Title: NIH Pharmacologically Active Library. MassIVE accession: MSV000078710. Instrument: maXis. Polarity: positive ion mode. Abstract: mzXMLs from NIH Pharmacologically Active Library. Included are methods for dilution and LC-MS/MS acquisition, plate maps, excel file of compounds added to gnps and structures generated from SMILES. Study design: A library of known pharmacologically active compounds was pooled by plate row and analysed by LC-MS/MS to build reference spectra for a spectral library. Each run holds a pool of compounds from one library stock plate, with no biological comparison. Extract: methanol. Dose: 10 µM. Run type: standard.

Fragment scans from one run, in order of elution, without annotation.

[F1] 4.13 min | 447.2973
strong (>30%): 118.069 132.981 176.049 192.941 193.982 197.986 207.064 213.015 222.997 227.067 233.089 236.141 238.994 269.973 274.986 296.043 318.203 328.885 359.112 398.385 429.290 441.776

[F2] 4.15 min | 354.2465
strong (>30%): 96.078 188.141
medium (5-30%): 91.051 105.079 106.137 107.051 128.999 135.089 154.083 161.022 170.071 174.124 196.036 217.072 224.885 240.924 251.180 271.089 303.185 310.380 311.176 337.960

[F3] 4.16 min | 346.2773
strong (>30%): 168.001 192.173 194.189
medium (5-30%): 52.963 72.064 83.927 94.076 96.077 123.082 129.094 145.050 147.150 180.083 193.171 193.835 196.189 235.985 255.084 255.934 261.923 330.175 346.273

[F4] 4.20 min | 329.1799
strong (>30%): 180.080
medium (5-30%): 87.862 115.028 120.993 133.075 153.919 180.794 181.085 182.086 182.944 184.198 194.015 195.097 197.110 198.112 209.874 236.065 237.072 270.162 273.160 326.216
weak (<5%): 180.208

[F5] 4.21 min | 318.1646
strong (>30%): 167.085
medium (5-30%): 44.910 80.103 103.009 121.063 123.084 128.058 140.052 141.015 141.062 148.115 152.060 155.037 162.071 165.067 166.076 168.084 179.056 191.052 197.074 290.894 318.163

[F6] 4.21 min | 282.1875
strong (>30%): 170.141 184.107
medium (5-30%): 107.049 134.980 141.079 142.071 143.081 152.883 153.169 155.940 167.957 169.086 171.030 171.106 181.083 182.094 185.111 187.056 198.112 209.111 224.140 259.897

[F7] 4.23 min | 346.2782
strong (>30%): 194.186
medium (5-30%): 49.965 51.925 71.900 87.056 95.085 145.042 163.921 172.081 195.189 196.192 202.096 219.079 220.927 223.023 242.112 253.006 255.094 276.854
weak (<5%): 194.217 228.111 249.042

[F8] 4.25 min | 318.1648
strong (>30%): 152.062 167.084
medium (5-30%): 105.066 153.060 165.070 166.075 168.087 318.164
weak (<5%): 57.070 60.075 103.053 106.045 123.124 124.100 125.987 151.062 166.901 169.052 169.091 170.066 217.177 271.079

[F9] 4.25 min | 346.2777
strong (>30%): 194.188
medium (5-30%): 98.097 123.040 135.837 141.990 189.041 195.159 195.193 196.188 200.109 233.050 242.912 248.942 266.133 270.892 277.006 289.023 293.981 335.870
weak (<5%): 112.108 194.145 302.152

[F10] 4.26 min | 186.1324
strong (>30%): 90.087 101.955 133.979 150.953 169.076
medium (5-30%): 123.003 130.989 155.059 157.071

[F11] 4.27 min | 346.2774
strong (>30%): 194.189
medium (5-30%): 62.003 81.062 84.911 95.079 96.994 97.993 98.125 108.005 133.070 137.912 142.168 151.085 158.105 191.016 194.903 195.196 196.193 212.931 225.005 252.794 267.066

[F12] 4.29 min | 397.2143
strong (>30%): 180.079 200.121
medium (5-30%): 115.039 123.115 128.967 140.111 145.045 168.094 181.082 185.104 197.038 199.021 201.121 207.024 234.898 236.132 237.148 263.959 288.147 295.194 314.207 331.225

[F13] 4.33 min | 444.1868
strong (>30%): 123.021 216.079
medium (5-30%): 109.027 120.043 151.041 169.045 201.098 202.045 226.102 227.084 239.761 241.110 244.089 252.080 258.117 266.881 302.101 314.846 329.116 337.828 364.146 384.102

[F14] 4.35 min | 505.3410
strong (>30%): 61.984 129.101 156.946 158.960 170.165 170.944 179.968 212.971 227.001 313.198 331.210 340.956 341.905 346.103 354.949 360.970 389.237 396.127 420.934 442.232 448.233 469.227

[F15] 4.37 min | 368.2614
strong (>30%): 188.140 189.141
medium (5-30%): 48.076 96.079 117.070 122.093 140.109 155.000 164.056 194.903 237.124 253.938 312.062 323.114 327.890 331.236 350.117 361.818

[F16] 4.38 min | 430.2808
strong (>30%): 100.910 110.092 174.915 188.140 189.145 211.955 253.054 264.092 286.882 286.968 329.160
medium (5-30%): 164.986 189.027 215.985 243.151 288.898 300.884 331.044 347.170 367.046

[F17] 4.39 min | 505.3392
strong (>30%): 95.108 180.118 220.162 224.930 250.178 253.830 257.877 271.161 273.174 295.177 309.161 315.896 331.200 373.177 392.827 432.525 447.880 448.322 451.416 463.853 484.334 503.049

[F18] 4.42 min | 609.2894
strong (>30%): 174.089 195.065 397.215
medium (5-30%): 120.076 132.080 139.093 152.048 159.067 173.075 192.098 200.107 231.737 236.128 304.111 333.154 349.157 368.181 398.214 448.191 449.206 577.317 607.253

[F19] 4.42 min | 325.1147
strong (>30%): 180.079 268.095
medium (5-30%): 97.012 105.108 110.870 135.043 163.960 179.001 181.089 183.198 184.099 185.124 189.995 204.119 220.990 227.070 236.111 237.134 239.173 254.077 254.157 288.064

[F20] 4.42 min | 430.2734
strong (>30%): 188.144 189.144
medium (5-30%): 99.046 122.963 126.901 135.062 139.935 223.101 228.082 238.183 262.162 274.927 277.925 284.145 293.126 307.906 314.384 323.229 324.354 384.196 401.139 412.258

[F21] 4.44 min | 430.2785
strong (>30%): 188.143
medium (5-30%): 91.047 145.105 148.091 154.908 154.953 163.153 167.066 180.083 189.140 198.098 236.836 237.149 253.079 253.114 254.897 260.084 265.174 292.138 318.885 341.192 363.926

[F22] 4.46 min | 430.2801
strong (>30%): 188.141 189.148
medium (5-30%): 96.082 125.093 137.079 155.086 174.973 185.945 186.086 188.046 211.074 213.849 214.096 217.124 224.092 251.063 256.125 290.914 291.108 323.217 324.260 332.868

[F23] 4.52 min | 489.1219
strong (>30%): 180.079
medium (5-30%): 46.977 63.078 86.015 122.095 133.079 145.957 167.053 168.869 180.011 180.161 181.079 194.093 197.110 236.113 237.121 331.200 339.041 374.802 394.818 410.840 427.881

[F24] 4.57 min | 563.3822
strong (>30%): 563.375
medium (5-30%): 115.031 136.974 227.082 250.180 251.919 311.841 374.131 408.009 443.091 446.163 450.060 452.483 454.029 475.213 504.112 531.672 532.200 545.892 556.546 560.153 561.308

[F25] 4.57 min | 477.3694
strong (>30%): 250.176 251.178
medium (5-30%): 108.084 119.958 152.994 180.078 214.753 227.130 232.926 237.235 238.884 243.018 246.174 250.232 250.289 329.959 352.191 360.147 365.165 413.066 434.133 475.322

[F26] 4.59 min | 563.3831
strong (>30%): 563.376
medium (5-30%): 231.973 428.461 536.879 554.838
weak (<5%): 250.184 266.891 267.089 267.220 319.055 334.854 341.166 349.112 398.282 411.978 447.471 482.526 502.098 529.434 531.355 560.098 561.704

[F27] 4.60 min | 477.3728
strong (>30%): 250.175
medium (5-30%): 123.881 128.947 164.034 179.064 193.016 200.008 208.128 247.860 250.052 251.171 270.120 291.856 297.133 300.947 302.312 313.192 327.173 331.218 348.365 387.288 416.203

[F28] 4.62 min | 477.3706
strong (>30%): 250.174 251.172
medium (5-30%): 166.996 180.078 181.078 196.117 197.885 206.929 221.152 247.017 283.122 314.859 322.895 329.864 331.099 340.049 359.266 395.015 438.330 449.202 475.276 475.334

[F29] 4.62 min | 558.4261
strong (>30%): 117.089 191.181 202.104 248.129 279.084 280.025 281.021 286.117 290.181 297.033 298.923 309.047 309.360 340.952 350.989 360.943 379.043 380.108 395.153 458.897 500.190 556.200

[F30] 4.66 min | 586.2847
strong (>30%): 180.080
medium (5-30%): 68.904 105.908 159.091 181.082 185.067 210.091 215.120 223.092 236.123 250.179 277.146 281.801 307.152 311.349 339.829 349.157 352.161 403.119 424.253 470.820 583.286

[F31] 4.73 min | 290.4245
strong (>30%): 115.031 141.009 157.081 179.125 185.928 216.128 270.100 274.243 287.134
medium (5-30%): 98.004 115.047 120.041 174.068 179.781 183.060 189.120 192.971 200.943 208.205 235.117 272.118 285.104

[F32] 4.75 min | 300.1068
strong (>30%): 115.032 141.011 199.088
medium (5-30%): 69.086 99.985 123.923 131.069 143.008 145.076 155.064 157.068 158.045 158.084 159.083 166.084 172.109 173.104 184.061 185.923 197.105 240.051 250.908

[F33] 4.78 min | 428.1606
strong (>30%): 180.079 236.119
medium (5-30%): 67.035 77.972 123.040 128.173 128.992 170.069 179.950 181.083 188.139 190.077 205.078 212.089 222.074 237.115 245.952 251.976 284.141 368.241 369.032 411.861

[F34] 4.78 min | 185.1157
strong (>30%): 96.928 97.963 101.949 118.946 128.936 128.961 139.041 143.007 146.901 156.070
medium (5-30%): 128.058 174.965

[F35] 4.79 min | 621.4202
strong (>30%): 621.418
medium (5-30%): 97.100 190.928 284.880 306.085 329.229 373.331 377.906 383.911 387.829 393.849 400.840 427.761 442.847 462.765 462.872 463.348 475.035 494.102 523.383 527.174 619.361

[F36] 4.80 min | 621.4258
strong (>30%): 621.418
medium (5-30%): 139.067 290.935 298.878 299.315 302.907 303.930 305.939 320.112 350.903 352.803 353.810 368.886 455.999 462.200 470.016 478.777 500.409 505.318 536.888 601.417 619.311

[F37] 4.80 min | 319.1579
strong (>30%): 132.068 147.091
medium (5-30%): 63.058 86.115 93.065 120.952 130.064 131.058 131.073 145.078 146.092 148.103 158.063 158.080 159.048 167.078 171.929 173.009 192.861 213.116 245.104 288.131

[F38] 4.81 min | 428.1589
strong (>30%): 180.079
medium (5-30%): 73.977 121.970 124.995 142.995 152.075 158.060 178.998 181.086 191.008 212.078 217.873 226.021 236.117 250.184 252.083 274.013 323.798 350.862 391.226 411.203
weak (<5%): 124.860

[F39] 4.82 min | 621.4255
strong (>30%): 621.418
medium (5-30%): 341.134
weak (<5%): 179.901 190.030 224.894 234.039 253.292 255.138 309.154 342.141 353.889 366.082 371.241 388.330 427.835 447.328 484.268 497.834 563.354 570.008 616.985 618.444

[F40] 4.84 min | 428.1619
strong (>30%): 180.080 181.082
medium (5-30%): 94.945 98.101 130.996 134.076 141.091 157.011 158.957 163.079 179.861 205.077 221.040 233.975 235.243 236.116 237.124 242.186 274.145 323.225 351.735 363.114

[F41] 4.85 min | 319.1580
strong (>30%): 132.067 147.091
medium (5-30%): 44.965 57.022 97.953 105.056 120.096 125.058 125.919 129.067 130.064 131.053 133.069 133.121 139.006 145.075 146.083 158.069 173.072 194.096 203.108 226.863

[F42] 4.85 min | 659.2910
strong (>30%): 341.136 342.139
medium (5-30%): 100.953 169.073 189.142 230.130 240.141 248.271 266.144 284.219 314.130 316.009 343.145 345.137 359.158 407.290 447.000 474.095 478.761 498.781 503.259 572.273

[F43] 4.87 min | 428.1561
strong (>30%): 180.080
medium (5-30%): 53.966 81.876 115.035 129.098 133.066 133.983 181.085 197.046 207.095 212.083 235.130 254.021 256.049 288.070 309.047 310.208 312.878 332.788 361.148 370.161 370.839

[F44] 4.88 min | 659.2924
strong (>30%): 327.987 341.136 342.133
medium (5-30%): 154.094 212.077 219.165 238.078 273.180 276.801 284.252 288.868 321.210 347.960 360.150 366.913 370.134 377.793 382.154 402.232 404.030 473.198 526.932

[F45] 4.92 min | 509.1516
strong (>30%): 152.060 167.084 216.956 509.146
medium (5-30%): 59.950 101.947 107.968 119.068 133.089 134.995 168.085 240.912 256.871 261.791 266.183 266.966 280.990 322.006 330.885 354.743 374.886 384.024

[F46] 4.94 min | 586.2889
strong (>30%): 180.078 223.084
medium (5-30%): 51.920 151.903 167.119 181.087 182.901 190.022 194.029 197.108 205.044 224.089 231.046 234.926 302.967 364.178 364.211 401.283 473.804 490.980 527.366 583.291

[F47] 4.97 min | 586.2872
strong (>30%): 180.079 223.085
medium (5-30%): 92.049 96.042 120.041 153.108 167.115 181.083 183.112 196.081 197.038 197.119 198.095 224.084 285.852 295.140 331.131 349.998 353.994 364.201 441.488 467.823

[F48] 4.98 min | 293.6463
strong (>30%): 161.085 180.077 181.082 223.086
medium (5-30%): 51.927 105.078 117.957 120.045 121.024 139.049 141.066 141.091 145.043 151.012 154.081 159.086 167.115 185.140 202.872 203.071 206.077 224.096

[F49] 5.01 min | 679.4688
strong (>30%): 130.007 158.973 279.048 293.910 330.675 331.211 356.158 371.890 386.865 396.393 415.124 433.233 496.295 511.153 520.160 550.781 554.009 567.256 577.102 628.354 659.153 677.326

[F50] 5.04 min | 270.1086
strong (>30%): 180.080
medium (5-30%): 104.049 121.011 181.083 197.105
weak (<5%): 94.066 105.050 198.108 214.064

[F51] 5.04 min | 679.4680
strong (>30%): 139.070 167.141 266.173 285.115 320.893 390.200 392.866 398.147 399.824 408.664 439.211 447.534 480.791 503.200 506.349 511.238 515.734 574.995 597.728 603.401 612.052 672.381

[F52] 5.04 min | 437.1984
strong (>30%): 107.045 118.065 120.884 153.024 174.053 175.959 190.918 235.035 238.158 251.126 268.083 278.154 295.194 303.129 307.257 307.913 341.218 354.207 355.204 407.225
medium (5-30%): 143.122 176.847

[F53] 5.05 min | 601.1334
strong (>30%): 173.997 180.079 181.079 183.992 236.120 277.040 278.044 279.037 332.026
medium (5-30%): 61.914 132.016 175.988 205.074 206.074 211.125 213.029 237.116 249.194 287.030 289.033 291.078 333.027

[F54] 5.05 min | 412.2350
strong (>30%): 107.091 112.993 123.116 135.089 157.101 180.081 195.101 255.170 269.277 290.888 310.738
medium (5-30%): 136.928 155.052 161.133 181.075 183.190 223.914 247.835 256.097 364.112 365.225 367.222

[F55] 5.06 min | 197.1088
strong (>30%): 104.050 180.078 197.111
medium (5-30%): 70.881 93.056 94.064 95.068 101.945 105.052 119.064 120.939 122.075 138.964 139.951 151.007 156.959 163.005 167.079 171.856 172.999 174.970 181.081

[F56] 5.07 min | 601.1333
strong (>30%): 180.079 236.117 259.026 277.036 279.036 287.035 332.026
medium (5-30%): 54.029 118.065 133.076 181.081 181.885 237.116 238.133 241.073 261.030 278.042 280.056 289.031 333.028 334.023 496.124

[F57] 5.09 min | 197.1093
strong (>30%): 104.049 180.079 181.080
medium (5-30%): 71.893 93.060 94.064 95.120 105.050 122.106 128.069 138.955 140.057 141.121 142.054 151.016 152.057 158.962 166.087 173.103 174.977 182.108
weak (<5%): 93.893

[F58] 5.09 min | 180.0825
strong (>30%): 45.982 53.992 82.899 107.093 124.993 134.094 153.067 154.077

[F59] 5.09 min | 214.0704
strong (>30%): 121.009
medium (5-30%): 65.885 79.969 91.022 102.922 104.045 109.008 113.024 120.043 120.952 122.014 136.020 137.023 152.048 156.075 167.122 173.090 173.169 180.086 184.096 214.071
weak (<5%): 121.081

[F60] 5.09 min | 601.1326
strong (>30%): 180.079 181.084 236.117 277.037 279.040 287.036 332.030
medium (5-30%): 158.070 174.000 193.982 197.110 205.078 237.115 259.028 260.033 261.030 278.040 288.034 289.031 298.035 333.030 334.019

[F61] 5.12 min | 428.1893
strong (>30%): 59.972 133.060 161.014 226.060 284.152 285.983 296.111 321.306 324.138
medium (5-30%): 123.021 160.114 200.092 210.183 227.064 231.818 237.103 240.915 251.070 351.164 370.241 400.911 409.312

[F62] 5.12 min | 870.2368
strong (>30%): 180.079 236.115 259.025 277.038 278.040 279.034 287.034 332.026 334.024
medium (5-30%): 133.077 211.122 276.957 288.029 289.031 298.043 333.018 335.027 386.317 457.117 458.105 530.104 567.153

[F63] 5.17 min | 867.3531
strong (>30%): 132.986 456.155
medium (5-30%): 190.989 289.077 349.082 362.128 390.141 396.133 426.662 432.280 437.188 438.144 438.157 438.194 453.183 453.677 454.114 454.194 455.133 456.437 457.158 458.158
